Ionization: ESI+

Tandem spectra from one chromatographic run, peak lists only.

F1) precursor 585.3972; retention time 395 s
177.118  0.54, 215.059  0.63, 285.018  0.49, 401.893  0.73, 541.306  0.83
555.371  0.54, 582.359  1.00, 582.888  0.98, 583.310  0.76, 583.352  0.58

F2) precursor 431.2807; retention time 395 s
85.102  0.13, 95.087  0.12, 154.991  0.08, 188.103  0.11, 304.241  0.10
374.079  0.10, 415.034  0.09, 429.276  0.16, 429.322  0.26, 431.280  1.00

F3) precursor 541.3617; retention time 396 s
95.086  0.08, 159.096  0.09, 169.188  0.10, 305.142  0.08, 363.119  0.09
391.244  0.08, 520.025  0.09, 520.649  0.09, 539.332  0.09, 541.367  1.00

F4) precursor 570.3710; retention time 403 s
89.060  0.10, 124.079  0.05, 133.083  0.11, 135.019  0.05, 183.213  0.05
371.193  0.05, 505.354  0.05, 559.874  0.07, 567.863  0.07, 570.366  1.00

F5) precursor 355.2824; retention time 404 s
78.005  0.06, 174.970  0.06, 177.003  0.06, 248.994  0.07, 263.217  0.08
313.040  0.06, 314.294  0.08, 331.283  0.07, 331.310  0.17, 355.281  1.00

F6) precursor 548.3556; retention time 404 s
117.090  0.07, 125.023  0.06, 133.085  0.09, 178.001  0.05, 503.202  0.07
538.304  0.06, 545.406  0.75, 546.332  0.07, 546.406  0.32, 548.352  1.00

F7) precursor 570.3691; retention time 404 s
87.046  0.03, 133.085  0.05, 151.083  0.03, 435.175  0.04, 567.362  0.06
567.870  0.08, 568.383  0.04, 568.421  0.04, 568.690  0.04, 570.368  1.00

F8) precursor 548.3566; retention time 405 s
133.086  0.07, 271.253  0.04, 446.777  0.03, 503.314  0.03, 545.348  0.11
545.404  0.38, 545.861  0.06, 546.341  0.04, 546.410  0.12, 548.352  1.00

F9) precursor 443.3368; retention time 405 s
89.060  0.02, 109.100  0.02, 143.141  0.02, 161.071  0.02, 174.177  0.02
184.065  0.02, 187.142  0.02, 221.069  0.02, 437.128  0.02, 443.336  1.00

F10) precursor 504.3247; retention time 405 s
133.085  0.10, 341.121  0.08, 439.243  0.09, 455.794  0.10, 485.963  0.08
501.322  0.10, 501.376  1.00, 502.280  0.08, 502.375  0.40, 504.326  0.84

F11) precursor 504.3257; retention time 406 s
90.060  0.04, 133.086  0.11, 177.111  0.07, 295.108  0.04, 493.339  0.07
501.312  0.04, 501.375  0.39, 501.831  0.05, 502.386  0.11, 504.329  1.00

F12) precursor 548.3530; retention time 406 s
89.060  0.06, 131.068  0.03, 133.084  0.04, 530.329  0.04, 545.314  0.04
545.398  0.25, 545.817  0.04, 546.363  0.04, 546.403  0.13, 548.352  1.00

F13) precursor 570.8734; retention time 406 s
177.109  0.79, 203.080  0.81, 315.291  0.55, 363.210  0.66, 367.043  0.64
367.229  1.00, 528.590  0.55, 542.505  0.66, 553.888  0.71, 567.828  0.90

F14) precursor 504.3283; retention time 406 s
89.060  0.09, 124.081  0.04, 133.085  0.11, 177.111  0.03, 333.194  0.03
493.340  0.03, 501.294  0.03, 501.375  0.20, 502.376  0.09, 504.325  1.00

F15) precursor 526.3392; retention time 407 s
85.101  0.10, 89.064  0.10, 99.113  0.05, 221.132  0.05, 375.184  0.05
399.883  0.05, 408.251  0.05, 523.826  0.05, 524.354  0.05, 526.339  1.00

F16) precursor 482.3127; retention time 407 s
89.064  0.06, 133.089  0.07, 146.097  0.04, 177.112  0.08, 221.135  0.04
409.195  0.04, 416.199  0.04, 471.319  0.05, 479.348  0.05, 482.315  1.00

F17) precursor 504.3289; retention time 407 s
89.059  0.12, 155.097  0.06, 176.981  0.04, 177.109  0.08, 189.153  0.05
271.324  0.04, 501.335  0.13, 501.383  0.23, 502.375  0.21, 504.329  1.00

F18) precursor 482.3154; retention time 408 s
89.061  0.08, 97.103  0.03, 177.114  0.05, 210.111  0.05, 217.124  0.03
221.134  0.03, 257.137  0.03, 315.303  0.03, 465.364  0.05, 482.313  1.00

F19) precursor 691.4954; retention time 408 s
297.161  0.06, 550.994  0.07, 579.262  0.08, 653.507  0.06, 687.431  0.17
687.948  0.24, 688.441  0.33, 688.949  0.08, 689.716  0.06, 691.496  1.00

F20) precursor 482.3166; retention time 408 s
89.061  0.04, 99.120  0.03, 133.088  0.08, 177.111  0.06, 195.128  0.03
223.063  0.05, 465.391  0.04, 469.877  0.03, 479.306  0.05, 482.317  1.00

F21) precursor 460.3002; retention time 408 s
89.063  0.13, 133.085  0.10, 155.998  0.06, 225.042  0.09, 299.065  0.06
355.072  0.05, 457.352  0.15, 457.793  0.09, 458.353  0.12, 460.297  1.00

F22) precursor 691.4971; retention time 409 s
129.088  0.05, 228.147  0.05, 277.100  0.05, 547.723  0.05, 630.053  0.05
687.937  0.32, 688.433  0.11, 688.937  0.10, 689.931  0.08, 691.496  1.00

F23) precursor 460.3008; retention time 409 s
133.085  0.09, 161.067  0.05, 189.164  0.05, 283.027  0.05, 309.127  0.04
395.218  0.05, 416.775  0.04, 457.349  0.17, 457.793  0.05, 460.300  1.00

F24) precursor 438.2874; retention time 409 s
80.054  0.06, 89.062  0.08, 97.109  0.07, 131.069  0.06, 131.089  0.05
177.109  0.07, 215.041  0.06, 373.162  0.06, 428.751  0.06, 438.286  1.00

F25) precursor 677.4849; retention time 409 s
133.087  0.05, 166.091  0.04, 168.113  0.05, 327.196  0.04, 381.094  0.04
426.244  0.05, 533.327  0.04, 584.353  0.04, 673.996  0.04, 677.482  1.00

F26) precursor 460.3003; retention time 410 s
89.060  0.06, 133.084  0.12, 177.111  0.05, 297.081  0.07, 457.300  0.05
457.353  0.11, 457.792  0.04, 458.301  0.06, 458.351  0.09, 460.299  1.00

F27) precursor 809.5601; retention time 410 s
165.088  0.02, 178.910  0.02, 228.172  0.02, 485.300  0.02, 714.515  0.02
735.554  0.02, 736.000  0.02, 795.051  0.03, 806.500  0.02, 809.558  1.00

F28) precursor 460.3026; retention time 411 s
133.092  0.06, 169.087  0.05, 177.111  0.07, 299.062  0.08, 441.324  0.05
457.303  0.06, 457.355  0.10, 458.306  0.05, 458.362  0.07, 460.301  1.00

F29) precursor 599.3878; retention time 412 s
133.084  0.07, 177.111  0.08, 199.131  0.05, 314.175  0.05, 482.327  0.05
596.384  0.07, 597.373  0.16, 597.415  0.08, 597.454  0.05, 599.387  1.00

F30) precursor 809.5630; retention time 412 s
87.042  0.02, 184.073  0.02, 392.690  0.02, 594.140  0.01, 617.617  0.01
753.971  0.02, 805.622  0.04, 807.441  0.02, 807.534  0.01, 809.562  1.00

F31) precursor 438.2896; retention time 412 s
89.061  0.07, 133.087  0.12, 177.110  0.07, 283.140  0.09, 297.265  0.06
348.783  0.07, 401.373  0.08, 435.246  0.07, 436.283  0.07, 438.291  1.00

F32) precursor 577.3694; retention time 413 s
89.059  0.05, 129.086  0.05, 157.086  0.04, 258.856  0.04, 286.215  0.05
315.288  0.07, 397.343  0.06, 574.354  0.06, 575.369  0.05, 577.374  1.00

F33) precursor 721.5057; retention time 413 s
184.073  0.02, 201.153  0.02, 271.262  0.02, 305.214  0.02, 439.216  0.02
654.814  0.02, 717.972  0.03, 718.452  0.02, 719.484  0.02, 721.510  1.00

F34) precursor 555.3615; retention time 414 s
133.086  0.05, 177.109  0.05, 178.124  0.03, 275.222  0.04, 279.208  0.04
552.357  0.04, 552.677  0.05, 553.383  0.09, 553.843  0.06, 555.360  1.00

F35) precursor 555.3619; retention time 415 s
86.107  0.04, 89.064  0.04, 173.097  0.04, 394.334  0.05, 552.343  0.04
552.856  0.10, 553.346  0.14, 553.664  0.04, 553.853  0.10, 555.360  1.00

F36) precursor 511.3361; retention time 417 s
89.054  0.04, 133.085  0.04, 177.110  0.04, 310.300  0.03, 332.175  0.03
508.327  0.04, 508.823  0.06, 509.317  0.09, 509.825  0.03, 511.335  1.00

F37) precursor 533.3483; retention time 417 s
89.060  0.06, 133.090  0.03, 177.111  0.03, 217.126  0.04, 221.132  0.03
308.720  0.03, 485.017  0.03, 531.345  0.10, 531.840  0.10, 533.349  1.00

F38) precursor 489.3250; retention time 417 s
89.062  0.15, 147.106  0.08, 283.257  0.07, 295.113  0.05, 309.238  0.07
345.037  0.06, 407.352  0.05, 487.291  0.08, 487.813  0.05, 489.324  1.00

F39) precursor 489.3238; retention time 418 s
89.061  0.07, 133.083  0.06, 215.915  0.05, 242.180  0.04, 279.215  0.04
367.265  0.04, 486.314  0.09, 486.864  0.04, 487.312  0.07, 489.322  1.00

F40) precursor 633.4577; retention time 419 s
89.061  0.02, 133.090  0.02, 135.118  0.02, 309.277  0.06, 629.904  0.02
630.399  0.02, 630.518  0.02, 631.359  0.02, 631.402  0.03, 633.453  1.00

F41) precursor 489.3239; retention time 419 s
89.054  0.08, 131.107  0.05, 133.085  0.06, 283.269  0.05, 323.138  0.05
486.315  0.05, 487.311  0.12, 487.357  0.08, 487.798  0.07, 489.320  1.00

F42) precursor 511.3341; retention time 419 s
113.134  0.03, 131.107  0.04, 133.083  0.04, 169.190  0.03, 193.127  0.03
471.052  0.04, 508.312  0.05, 509.327  0.09, 509.812  0.08, 511.336  1.00

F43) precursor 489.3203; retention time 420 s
89.059  0.05, 121.103  0.04, 177.112  0.08, 259.041  0.03, 460.314  0.03
486.309  0.04, 487.306  0.06, 487.363  0.04, 487.802  0.09, 489.318  1.00

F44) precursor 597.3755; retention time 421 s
89.058  0.08, 90.979  0.07, 174.108  0.07, 302.189  0.08, 309.279  0.18
310.283  0.09, 474.276  0.07, 518.543  0.07, 594.385  0.09, 597.375  1.00

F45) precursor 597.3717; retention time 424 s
89.060  0.05, 221.140  0.04, 309.280  0.20, 310.270  0.05, 323.217  0.04
414.372  0.06, 594.345  0.06, 594.375  0.06, 594.868  0.05, 597.373  1.00

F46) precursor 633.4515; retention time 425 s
184.073  0.01, 251.084  0.01, 310.275  0.01, 426.337  0.01, 575.858  0.01
598.391  0.01, 630.402  0.02, 631.381  0.02, 631.429  0.02, 633.455  1.00

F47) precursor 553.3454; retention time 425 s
133.087  0.05, 177.113  0.11, 285.278  0.04, 309.276  0.12, 310.288  0.05
327.701  0.04, 515.056  0.04, 550.337  0.09, 550.662  0.06, 553.346  1.00

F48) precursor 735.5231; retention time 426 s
181.132  0.03, 233.076  0.02, 456.216  0.02, 731.496  0.04, 732.113  0.02
732.487  0.06, 733.446  0.04, 733.502  0.04, 733.537  0.03, 735.523  1.00

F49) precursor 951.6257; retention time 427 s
130.932  0.03, 207.132  0.02, 293.208  0.03, 334.774  0.02, 339.236  0.02
389.172  0.02, 641.316  0.02, 946.949  0.03, 948.538  0.02, 951.624  1.00

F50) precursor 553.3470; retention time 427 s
177.119  0.05, 189.165  0.04, 205.087  0.04, 303.187  0.05, 309.279  0.28
347.211  0.05, 538.378  0.04, 550.559  0.05, 551.337  0.06, 553.347  1.00

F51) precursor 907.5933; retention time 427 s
214.042  0.04, 217.044  0.03, 391.140  0.02, 547.361  0.03, 564.285  0.02
625.343  0.03, 641.923  0.04, 643.246  0.03, 903.638  0.03, 907.594  1.00

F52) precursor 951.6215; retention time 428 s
133.090  0.02, 324.929  0.02, 441.170  0.02, 567.387  0.02, 619.873  0.02
651.199  0.02, 657.358  0.02, 925.010  0.02, 947.587  0.03, 951.625  1.00

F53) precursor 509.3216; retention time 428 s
89.058  0.10, 133.088  0.21, 247.144  0.12, 283.266  0.12, 289.177  0.16
305.167  0.11, 309.282  0.23, 322.137  0.13, 415.251  0.17, 509.321  1.00

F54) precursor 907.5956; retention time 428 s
121.101  0.03, 193.107  0.03, 347.045  0.03, 400.220  0.03, 588.273  0.04
658.883  0.03, 736.508  0.03, 886.385  0.03, 897.586  0.03, 907.600  1.00

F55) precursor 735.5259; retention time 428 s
186.024  0.02, 343.228  0.02, 450.867  0.02, 731.466  0.03, 731.511  0.04
732.498  0.04, 733.275  0.02, 733.504  0.02, 733.535  0.03, 735.524  1.00

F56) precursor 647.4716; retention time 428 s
89.069  0.03, 199.122  0.04, 260.158  0.03, 371.002  0.03, 457.366  0.06
491.271  0.03, 509.325  0.04, 644.026  0.05, 644.462  0.04, 647.472  1.00

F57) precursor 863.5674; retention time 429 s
133.963  0.03, 169.100  0.03, 519.354  0.03, 555.275  0.04, 575.351  0.03
584.365  0.03, 600.818  0.05, 702.355  0.05, 861.570  0.05, 863.568  1.00

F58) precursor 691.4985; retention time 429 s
263.234  0.01, 289.156  0.02, 358.722  0.02, 501.316  0.02, 687.964  0.02
688.389  0.02, 688.473  0.07, 689.391  0.02, 689.472  0.04, 691.496  1.00

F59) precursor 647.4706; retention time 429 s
212.028  0.03, 292.145  0.02, 313.675  0.02, 387.395  0.03, 433.248  0.02
640.920  0.02, 644.010  0.04, 644.451  0.07, 645.461  0.04, 647.470  1.00

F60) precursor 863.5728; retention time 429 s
87.047  0.03, 309.274  0.03, 310.278  0.02, 311.224  0.03, 331.184  0.03
554.866  0.04, 649.082  0.02, 824.155  0.03, 843.011  0.03, 863.574  1.00

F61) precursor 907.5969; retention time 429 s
89.059  0.04, 174.986  0.04, 247.115  0.04, 310.287  0.04, 571.308  0.04
744.872  0.04, 781.938  0.04, 904.506  0.04, 905.574  0.07, 907.600  1.00

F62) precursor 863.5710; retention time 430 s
253.315  0.03, 315.288  0.03, 423.253  0.03, 472.197  0.04, 476.697  0.03
531.339  0.03, 715.796  0.03, 860.036  0.04, 861.503  0.04, 863.571  1.00

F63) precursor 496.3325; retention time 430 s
99.113  0.05, 113.132  0.06, 133.085  0.09, 279.206  0.06, 285.144  0.05
475.287  0.05, 482.996  0.07, 493.356  0.09, 493.820  0.08, 496.325  1.00

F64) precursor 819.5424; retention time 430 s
387.936  0.03, 467.005  0.04, 545.050  0.04, 639.525  0.04, 744.363  0.04
789.252  0.04, 816.995  0.03, 817.491  0.05, 817.554  0.05, 819.546  1.00

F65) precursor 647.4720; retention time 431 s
133.085  0.03, 584.376  0.02, 627.361  0.02, 639.026  0.02, 644.010  0.02
644.441  0.06, 644.606  0.02, 645.409  0.02, 645.459  0.02, 647.469  1.00

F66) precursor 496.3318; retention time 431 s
85.104  0.06, 103.071  0.06, 118.963  0.06, 133.091  0.09, 177.114  0.09
310.291  0.07, 330.238  0.07, 480.405  0.07, 494.316  0.10, 496.328  1.00

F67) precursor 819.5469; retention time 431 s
145.125  0.04, 226.148  0.04, 246.144  0.04, 275.208  0.04, 475.001  0.04
535.325  0.05, 703.948  0.04, 817.498  0.06, 817.548  0.04, 819.545  1.00

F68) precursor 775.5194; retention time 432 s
192.942  0.06, 242.165  0.04, 257.267  0.07, 261.135  0.04, 283.158  0.04
305.160  0.03, 307.170  0.04, 772.448  0.06, 773.512  0.04, 775.520  1.00

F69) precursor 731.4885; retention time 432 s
329.304  0.05, 511.317  0.05, 540.339  0.06, 615.413  0.05, 627.341  0.06
700.415  0.06, 704.875  0.05, 709.897  0.06, 728.940  0.05, 731.494  1.00

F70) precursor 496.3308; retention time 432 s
133.088  0.09, 175.088  0.08, 242.187  0.08, 245.141  0.07, 276.166  0.10
433.235  0.07, 436.303  0.08, 451.246  0.09, 475.297  0.08, 496.329  1.00

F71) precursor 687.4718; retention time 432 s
140.105  0.59, 157.087  0.61, 292.224  0.61, 315.309  0.61, 424.720  0.65
425.665  0.67, 480.398  0.61, 684.012  0.63, 684.919  0.98, 685.421  1.00

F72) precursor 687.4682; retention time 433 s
101.050  0.06, 309.279  0.06, 311.278  0.06, 367.249  0.08, 407.196  0.11
409.360  0.06, 562.348  0.06, 683.454  0.06, 685.427  0.08, 687.465  1.00

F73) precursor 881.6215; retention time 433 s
270.946  0.06, 497.030  0.04, 596.315  0.05, 634.343  0.05, 674.165  0.04
746.858  0.05, 819.525  0.05, 877.545  0.05, 878.526  0.09, 881.615  1.00

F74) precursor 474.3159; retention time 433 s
89.060  0.04, 99.082  0.04, 183.212  0.04, 213.160  0.04, 229.193  0.04
241.084  0.04, 309.156  0.07, 347.200  0.04, 471.364  0.07, 474.315  1.00

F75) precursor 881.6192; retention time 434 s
89.060  0.03, 563.788  0.03, 765.500  0.03, 854.972  0.03, 877.571  0.05
878.507  0.06, 878.555  0.09, 879.495  0.04, 879.596  0.03, 881.618  1.00

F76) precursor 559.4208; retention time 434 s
113.130  0.03, 210.120  0.03, 264.208  0.03, 308.231  0.03, 366.276  0.03
485.197  0.03, 541.383  0.03, 556.342  0.03, 556.398  0.03, 559.420  1.00

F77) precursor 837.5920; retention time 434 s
181.123  0.03, 184.070  0.05, 380.256  0.03, 397.224  0.03, 622.445  0.03
705.402  0.03, 779.554  0.05, 833.938  0.06, 835.471  0.03, 837.593  1.00

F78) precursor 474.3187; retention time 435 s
89.058  0.10, 133.086  0.11, 175.092  0.09, 194.998  0.08, 297.183  0.09
323.152  0.11, 423.223  0.11, 471.370  0.12, 472.312  0.11, 474.317  1.00

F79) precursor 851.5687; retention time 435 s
172.063  0.04, 356.385  0.04, 568.338  0.04, 710.920  0.04, 815.342  0.04
848.549  0.07, 849.033  0.05, 849.535  0.05, 849.609  0.04, 851.577  1.00

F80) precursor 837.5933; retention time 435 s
177.113  0.06, 464.120  0.04, 625.328  0.03, 702.455  0.03, 780.547  0.04
834.543  0.03, 835.497  0.04, 835.555  0.03, 835.604  0.04, 837.592  1.00

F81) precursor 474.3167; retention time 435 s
107.084  0.06, 148.061  0.06, 210.116  0.07, 228.237  0.07, 363.033  0.07
471.310  0.07, 471.366  0.08, 472.313  0.09, 472.367  0.13, 474.319  1.00

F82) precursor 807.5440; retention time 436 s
125.094  0.03, 184.072  0.04, 551.315  0.03, 749.526  0.03, 804.528  0.05
804.591  0.03, 805.087  0.03, 805.501  0.05, 805.568  0.05, 807.545  1.00

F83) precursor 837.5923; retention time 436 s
133.085  0.05, 199.126  0.03, 221.112  0.04, 651.544  0.04, 651.597  0.03
713.548  0.03, 830.114  0.04, 834.504  0.04, 835.526  0.06, 837.591  1.00

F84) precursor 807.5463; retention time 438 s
103.037  0.03, 151.089  0.03, 184.073  0.09, 201.107  0.04, 322.232  0.03
624.503  0.03, 804.510  0.14, 805.512  0.07, 805.561  0.03, 807.547  1.00

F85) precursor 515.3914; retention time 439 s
87.046  0.04, 129.089  0.04, 138.030  0.03, 177.111  0.05, 205.118  0.03
303.192  0.04, 309.278  0.07, 513.353  0.03, 513.427  0.03, 515.396  1.00

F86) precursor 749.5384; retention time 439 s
184.076  0.03, 229.127  0.04, 309.297  0.04, 326.991  0.03, 340.240  0.03
696.916  0.03, 715.939  0.03, 746.522  0.03, 746.967  0.04, 749.540  1.00

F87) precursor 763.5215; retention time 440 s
139.096  0.03, 181.125  0.02, 184.069  0.02, 191.103  0.02, 309.289  0.03
620.381  0.02, 721.466  0.03, 760.490  0.06, 760.986  0.05, 763.517  1.00

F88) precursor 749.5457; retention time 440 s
193.124  0.04, 213.117  0.04, 215.123  0.07, 222.140  0.04, 243.146  0.05
419.261  0.05, 503.409  0.04, 617.852  0.04, 747.451  0.04, 749.537  1.00

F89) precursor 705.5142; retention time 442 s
133.089  0.03, 171.110  0.03, 215.129  0.04, 283.266  0.03, 287.181  0.03
311.293  0.04, 571.376  0.03, 702.459  0.04, 703.442  0.03, 705.510  1.00

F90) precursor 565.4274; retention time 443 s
79.058  0.05, 133.083  0.12, 283.264  1.00, 284.266  0.57, 414.981  0.06
562.367  0.14, 562.888  0.19, 563.322  0.08, 563.372  0.15, 565.431  0.06

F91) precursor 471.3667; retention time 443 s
90.063  0.04, 115.966  0.04, 223.007  0.04, 229.198  0.05, 308.711  0.05
391.353  0.04, 450.865  0.04, 469.263  0.05, 469.312  0.20, 471.366  1.00

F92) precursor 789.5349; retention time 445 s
117.091  0.04, 309.280  0.06, 474.344  0.05, 603.535  0.05, 604.543  0.10
605.560  0.04, 752.476  0.04, 787.441  0.06, 787.511  0.04, 789.537  1.00

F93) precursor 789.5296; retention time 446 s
99.045  0.06, 310.107  0.05, 367.281  0.05, 408.256  0.05, 603.526  0.12
604.538  0.10, 728.595  0.07, 785.993  0.06, 787.490  0.08, 789.532  1.00

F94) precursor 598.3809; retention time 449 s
133.086  0.06, 283.103  0.05, 311.292  0.20, 422.379  0.06, 452.211  0.06
551.310  0.06, 581.456  0.06, 595.378  0.08, 595.861  0.08, 598.384  1.00

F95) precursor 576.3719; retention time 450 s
267.269  0.06, 310.298  0.16, 311.295  0.42, 353.220  0.08, 394.264  0.09
556.806  0.08, 573.018  0.11, 573.436  0.39, 574.429  0.25, 576.373  1.00

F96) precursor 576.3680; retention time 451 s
97.060  0.08, 133.087  0.08, 309.169  0.09, 309.279  0.10, 311.295  0.25
312.308  0.09, 572.678  0.09, 573.434  0.77, 574.434  0.63, 576.369  1.00

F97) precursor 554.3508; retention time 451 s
89.060  0.62, 133.089  1.00, 177.111  0.71, 307.177  0.39, 311.291  0.96
312.293  0.72, 537.836  0.43, 550.844  0.41, 550.879  0.50, 551.328  0.43

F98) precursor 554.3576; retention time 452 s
89.062  0.06, 109.037  0.07, 166.089  0.07, 223.885  0.08, 305.036  0.13
312.299  0.11, 347.261  0.06, 395.175  0.07, 433.214  0.06, 554.357  1.00

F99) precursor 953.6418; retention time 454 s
123.115  0.06, 327.264  0.05, 514.290  0.06, 669.364  0.06, 775.071  0.05
874.605  0.05, 915.508  0.05, 949.634  0.06, 952.097  0.05, 953.641  1.00

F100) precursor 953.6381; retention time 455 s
152.101  0.05, 186.121  0.06, 317.165  0.06, 594.986  0.05, 637.323  0.08
897.609  0.05, 932.038  0.05, 948.591  0.07, 950.628  0.07, 953.634  1.00

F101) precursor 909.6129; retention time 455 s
309.288  0.04, 441.017  0.04, 518.986  0.04, 689.411  0.04, 848.474  0.04
906.043  0.05, 906.558  0.04, 907.526  0.04, 907.570  0.06, 909.615  1.00

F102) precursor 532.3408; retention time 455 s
82.947  0.08, 235.072  0.08, 292.136  0.07, 311.297  0.22, 312.295  0.08
358.846  0.07, 497.350  0.08, 529.333  0.08, 529.403  1.00, 530.409  0.30

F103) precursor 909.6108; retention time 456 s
167.106  0.05, 314.230  0.05, 750.435  0.05, 799.506  0.04, 905.640  0.06
906.573  0.05, 906.995  0.04, 907.579  0.09, 907.644  0.06, 909.613  1.00

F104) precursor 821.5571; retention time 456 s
201.114  0.06, 294.164  0.05, 391.202  0.06, 411.279  0.06, 538.298  0.05
669.480  0.06, 802.409  0.06, 818.542  0.06, 820.028  0.09, 821.556  1.00

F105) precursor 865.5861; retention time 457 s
155.106  0.03, 183.140  0.03, 252.976  0.03, 264.137  0.03, 583.361  0.03
781.507  0.03, 862.567  0.05, 863.521  0.07, 863.564  0.09, 865.584  1.00

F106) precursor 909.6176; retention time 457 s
220.058  0.05, 322.189  0.04, 446.337  0.05, 533.344  0.05, 711.062  0.04
723.410  0.05, 906.710  0.06, 907.513  0.05, 907.578  0.08, 909.614  1.00

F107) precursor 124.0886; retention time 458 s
83.061  0.06, 124.087  1.00

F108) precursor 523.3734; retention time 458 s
211.092  0.51, 219.178  0.56, 245.108  0.89, 248.984  0.51, 278.216  0.71
311.292  1.00, 409.215  0.51, 504.312  0.62, 509.726  0.49, 521.389  0.76

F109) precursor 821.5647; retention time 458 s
184.071  0.05, 309.277  0.05, 365.153  0.05, 365.180  0.05, 423.345  0.11
703.171  0.07, 817.497  0.07, 817.547  0.07, 819.523  0.13, 821.562  1.00

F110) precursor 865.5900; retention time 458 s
127.115  0.05, 166.087  0.05, 184.086  0.04, 323.255  0.06, 423.342  0.07
429.022  0.04, 863.549  0.09, 863.603  0.05, 864.053  0.06, 865.591  1.00

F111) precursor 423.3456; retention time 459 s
80.948  0.18, 209.130  0.07, 219.025  0.05, 253.957  0.04, 263.243  0.06
385.047  0.05, 392.184  0.08, 408.369  0.05, 409.277  0.05, 423.343  1.00

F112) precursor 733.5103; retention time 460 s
89.060  0.05, 275.221  0.06, 309.279  0.05, 450.329  0.08, 619.371  0.05
672.802  0.05, 713.410  0.05, 731.477  0.19, 731.969  0.08, 733.510  1.00

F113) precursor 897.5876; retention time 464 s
120.090  0.06, 123.115  0.07, 137.059  0.08, 149.094  0.07, 321.233  0.07
385.235  0.07, 650.399  0.07, 878.028  0.10, 896.059  0.07, 897.587  1.00

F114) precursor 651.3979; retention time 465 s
255.120  0.09, 323.939  0.10, 613.227  0.14, 615.416  0.47, 616.394  0.16
616.971  0.13, 636.939  0.12, 647.957  0.11, 649.408  0.10, 651.405  1.00

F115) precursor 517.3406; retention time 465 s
138.130  0.06, 254.135  0.08, 313.235  0.07, 314.041  0.06, 401.222  0.07
459.305  0.07, 479.346  0.07, 488.847  0.07, 515.372  0.14, 517.334  1.00

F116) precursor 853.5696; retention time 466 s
257.135  0.06, 311.283  0.06, 323.266  0.06, 780.980  0.06, 844.558  0.07
849.512  0.08, 850.478  0.09, 851.563  0.08, 851.612  0.29, 853.566  1.00

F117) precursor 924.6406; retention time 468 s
227.086  0.10, 227.201  0.19, 247.933  0.13, 256.963  0.10, 396.975  0.10
714.384  0.11, 781.776  0.10, 921.605  0.10, 922.004  0.42, 924.634  1.00

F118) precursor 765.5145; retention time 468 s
231.128  0.10, 277.181  0.08, 343.129  0.11, 361.181  0.08, 403.335  0.11
431.191  0.08, 467.300  0.09, 761.477  0.19, 763.553  0.50, 765.510  1.00
